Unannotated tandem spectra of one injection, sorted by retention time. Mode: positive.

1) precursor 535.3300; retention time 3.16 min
59.0496 [57] | 81.0699 [49] | 83.0493 [41] | 89.0598 [34] | 93.0699 [47] | 95.0490 [49] | 95.0855 [46] | 97.0648 [55] | 99.0442 [45] | 107.0856 [78] | 109.0649 [44] | 109.1012 [57] | 111.0805 [31] | 123.0420 [32] | 123.0805 [52] | 125.0962 [100] | 127.0755 [31] | 133.1013 [46] | 135.0806 [40] | 141.0909 [36] | 143.1067 [42] | 145.1011 [33] | 149.0964 [43] | 153.0911 [40] | 155.1067 [32] | 157.1017 [34] | 161.0962 [31] | 175.1116 [32] | 191.1060 [34] | 207.1376 [30] | 227.1281 [72] | 245.1381 [31] | 251.1253 [35] | 299.0612 [36] | 309.1668 [63] | 379.2091 [40]

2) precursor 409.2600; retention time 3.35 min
69.0703 [7] | 71.0495 [6] | 81.0701 [8] | 83.0492 [5] | 83.0855 [5] | 85.0649 [5] | 89.0599 [10] | 93.0699 [10] | 95.0492 [6] | 95.0857 [12] | 97.1014 [7] | 99.0441 [13] | 99.0804 [5] | 105.0700 [5] | 107.0855 [11] | 109.0648 [10] | 109.1012 [10] | 111.0804 [6] | 119.0855 [5] | 121.0648 [6] | 121.1015 [5] | 123.0804 [9] | 123.1169 [5] | 125.0962 [13] | 127.1117 [7] | 133.1008 [5] | 135.0802 [7] | 147.1169 [5] | 149.0962 [7] | 161.0964 [5] | 189.1129 [5] | 201.1488 [5] | 227.1266 [6] | 245.0689 [6] | 387.1671 [5] | 409.2598 [100]

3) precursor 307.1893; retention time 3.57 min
55.0548 [10] | 57.0704 [9] | 67.0546 [9] | 69.0702 [9] | 71.0859 [10] | 73.0651 [10] | 81.0701 [14] | 83.0856 [7] | 85.0648 [7] | 93.0699 [10] | 95.0855 [16] | 97.1012 [8] | 99.0443 [8] | 99.0806 [9] | 107.0856 [10] | 109.0649 [10] | 109.1013 [12] | 119.0857 [7] | 121.1012 [9] | 123.0804 [14] | 125.0964 [10] | 127.1118 [11] | 135.0803 [8] | 137.0965 [7] | 149.0963 [7] | 151.1115 [7] | 165.0910 [7] | 179.1069 [7] | 191.1065 [7] | 243.1747 [8] | 245.0696 [8] | 261.1852 [11] | 271.1688 [10] | 289.1797 [39] | 290.1816 [9] | 307.1876 [100]

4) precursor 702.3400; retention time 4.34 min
71.0858 [4] | 87.0442 [5] | 89.0598 [16] | 105.0335 [20] | 133.0859 [7] | 163.0754 [100] | 164.0788 [9]

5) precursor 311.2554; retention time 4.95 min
55.0547 [3] | 57.0704 [12] | 67.0547 [3] | 69.0702 [7] | 71.0859 [8] | 73.0287 [1] | 79.0545 [1] | 81.0700 [8] | 83.0858 [7] | 85.1014 [4] | 89.0596 [2] | 93.0698 [2] | 95.0856 [9] | 96.0891 [1] | 97.0650 [3] | 97.1013 [6] | 98.1046 [1] | 107.0856 [3] | 109.1014 [6] | 111.0803 [1] | 111.1170 [3] | 121.1012 [4] | 123.0806 [1] | 123.1168 [3] | 125.0962 [3] | 133.0857 [1] | 135.1165 [4] | 139.1116 [1] | 149.1328 [3] | 151.1480 [1] | 163.1485 [1] | 270.3149 [4] | 271.2055 [2] | 275.2734 [3] | 293.2474 [2] | 311.2553 [100]

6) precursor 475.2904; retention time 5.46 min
57.0704 [20] | 251.0466 [74] | 252.0504 [10] | 307.1086 [67] | 308.1127 [12] | 363.1722 [100] | 364.1748 [19] | 419.2349 [16] | 420.2384 [4]

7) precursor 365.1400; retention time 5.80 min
57.0704 [7] | 68.9264 [5] | 71.0862 [5] | 73.0287 [12] | 85.1015 [6] | 86.0543 [5] | 89.0599 [11] | 102.0319 [6] | 220.8389 [5] | 282.3276 [7] | 365.1357 [100]

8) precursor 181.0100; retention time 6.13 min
98.9613 [10] | 116.9719 [100] | 117.9805 [5] | 125.9722 [5] | 139.9879 [89] | 140.9959 [17] | 164.0820 [7]

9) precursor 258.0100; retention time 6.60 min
80.9480 [6] | 87.9771 [100] | 90.9766 [9] | 104.0083 [72] | 105.0034 [12] | 147.0141 [16] | 148.0092 [6] | 190.0198 [26]

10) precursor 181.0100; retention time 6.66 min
59.0609 [5] | 98.9612 [10] | 116.9719 [95] | 117.9807 [5] | 121.0761 [4] | 125.9721 [5] | 138.1024 [9] | 139.0866 [4] | 139.0979 [8] | 139.9879 [100] | 140.0818 [9] | 140.9960 [18] | 141.0658 [5] | 164.0820 [10]

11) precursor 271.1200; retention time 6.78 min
87.9765 [4] | 90.9767 [15] | 124.0871 [10] | 135.0030 [46] | 148.0868 [11] | 149.0704 [6] | 162.9981 [35] | 184.8888 [11] | 189.1132 [5] | 230.0905 [6] | 230.1401 [100] | 231.1241 [44]

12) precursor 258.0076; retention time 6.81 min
80.9481 [12] | 87.9771 [100] | 90.9767 [10] | 104.0083 [75] | 105.0037 [12] | 147.0140 [16] | 148.0090 [6] | 190.0199 [23]

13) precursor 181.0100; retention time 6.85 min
59.0608 [6] | 98.9612 [10] | 116.9720 [100] | 117.9796 [4] | 121.0761 [4] | 125.9724 [4] | 136.0866 [5] | 138.1024 [14] | 139.0865 [7] | 139.0978 [11] | 139.9879 [89] | 140.0818 [14] | 140.9960 [17] | 141.0657 [6] | 163.0867 [5] | 164.0815 [10]

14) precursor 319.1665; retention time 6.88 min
52.9199 [2] | 78.8898 [2] | 80.9481 [14] | 82.9451 [34] | 90.9771 [9] | 182.8953 [3] | 184.8891 [26] | 203.0307 [3] | 259.9122 [3] | 319.1665 [100]

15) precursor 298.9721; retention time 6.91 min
87.9771 [21] | 89.0598 [12] | 90.9768 [37] | 104.0085 [13] | 133.0862 [5] | 135.0030 [4] | 147.0145 [4] | 162.9979 [100] | 164.0014 [7] | 184.8889 [21] | 190.0200 [11] | 230.9856 [7] | 283.1749 [6]

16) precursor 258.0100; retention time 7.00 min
80.9481 [16] | 87.9771 [100] | 90.9769 [10] | 104.0083 [71] | 105.0035 [12] | 147.0141 [17] | 148.0094 [6] | 155.9644 [4] | 190.0200 [25]

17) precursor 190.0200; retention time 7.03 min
62.9822 [7] | 73.0288 [5] | 84.0446 [6] | 87.9771 [72] | 104.0083 [100] | 105.0037 [29] | 107.0604 [19] | 108.9045 [4] | 121.9736 [6] | 125.0711 [14] | 148.0868 [14] | 149.0704 [5] | 149.0823 [9] | 149.9309 [4] | 172.0870 [15] | 173.0817 [6]

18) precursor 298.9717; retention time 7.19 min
87.9771 [16] | 89.0599 [9] | 90.9767 [31] | 104.0084 [11] | 133.0860 [5] | 162.9980 [100] | 164.0015 [4] | 184.8892 [21] | 190.0203 [7] | 230.9856 [8] | 283.1744 [4]

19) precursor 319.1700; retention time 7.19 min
64.9777 [4] | 80.9480 [3] | 82.9451 [19] | 90.9767 [3] | 182.8948 [3] | 184.8887 [14] | 319.1662 [100]

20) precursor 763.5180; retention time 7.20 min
59.0609 [35] | 60.0449 [11] | 101.0710 [100]

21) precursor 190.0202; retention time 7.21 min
62.9821 [6] | 73.0287 [4] | 84.0447 [6] | 87.9771 [76] | 104.0083 [100] | 105.0037 [27] | 106.9046 [4] | 107.0604 [15] | 108.0557 [4] | 108.9040 [6] | 121.9733 [4] | 125.0710 [12] | 147.0139 [5] | 148.0870 [15] | 149.0704 [7] | 149.0823 [13] | 149.1077 [4] | 150.1028 [4] | 172.0870 [10] | 173.0822 [7]

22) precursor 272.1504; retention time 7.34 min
90.9765 [5] | 124.0868 [5] | 135.0028 [16] | 148.0868 [4] | 149.0712 [4] | 162.9979 [15] | 184.8888 [2] | 230.1403 [46] | 231.1238 [21] | 231.1439 [5] | 232.0692 [14] | 272.1501 [100]

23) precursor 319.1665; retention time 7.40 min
59.0612 [1] | 64.9779 [3] | 72.9770 [1] | 80.9480 [2] | 82.9451 [12] | 87.9768 [2] | 90.9764 [2] | 182.8943 [2] | 184.8888 [14] | 213.1133 [2] | 276.7434 [2] | 319.1664 [100]

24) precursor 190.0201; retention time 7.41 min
62.9821 [7] | 73.0286 [5] | 84.0445 [5] | 87.9771 [73] | 104.0083 [100] | 105.0037 [30] | 107.0604 [18] | 108.9040 [6] | 125.0710 [13] | 148.0868 [15] | 149.0701 [7] | 149.0822 [10] | 149.1073 [6] | 149.9311 [5] | 150.1026 [4] | 172.0871 [11] | 173.0823 [9]

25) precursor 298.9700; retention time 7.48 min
87.9772 [15] | 89.0598 [9] | 90.9767 [40] | 104.0083 [11] | 133.0860 [5] | 135.0029 [5] | 162.9979 [100] | 164.0011 [5] | 184.8890 [23] | 190.0202 [8] | 230.9853 [6] | 283.1753 [5]

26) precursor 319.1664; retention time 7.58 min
64.9782 [2] | 80.9484 [1] | 82.9452 [11] | 90.9767 [2] | 163.0764 [2] | 184.8876 [11] | 319.1666 [100]

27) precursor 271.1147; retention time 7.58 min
90.9765 [10] | 124.0869 [8] | 135.0029 [39] | 148.0868 [7] | 149.0708 [7] | 162.9978 [19] | 184.8889 [7] | 225.1092 [7] | 230.1402 [88] | 231.1243 [41] | 271.1149 [100]

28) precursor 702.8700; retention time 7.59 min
90.9767 [52] | 158.9642 [55] | 162.9981 [4] | 226.9517 [100] | 362.9265 [12]

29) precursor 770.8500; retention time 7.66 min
90.9768 [49] | 158.9641 [57] | 226.9518 [100] | 294.9370 [7] | 362.9251 [16] | 430.9141 [9]

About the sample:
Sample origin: Homo sapiens
Mass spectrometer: Q Exactive
Study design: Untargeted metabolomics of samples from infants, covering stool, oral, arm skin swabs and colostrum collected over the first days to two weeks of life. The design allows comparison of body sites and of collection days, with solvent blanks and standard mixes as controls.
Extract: ethanol-water (9:1)
Material: arm skin swab
Method: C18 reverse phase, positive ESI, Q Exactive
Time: day 6
Keywords: SEED, untargeted metabolomics, fecal
Repository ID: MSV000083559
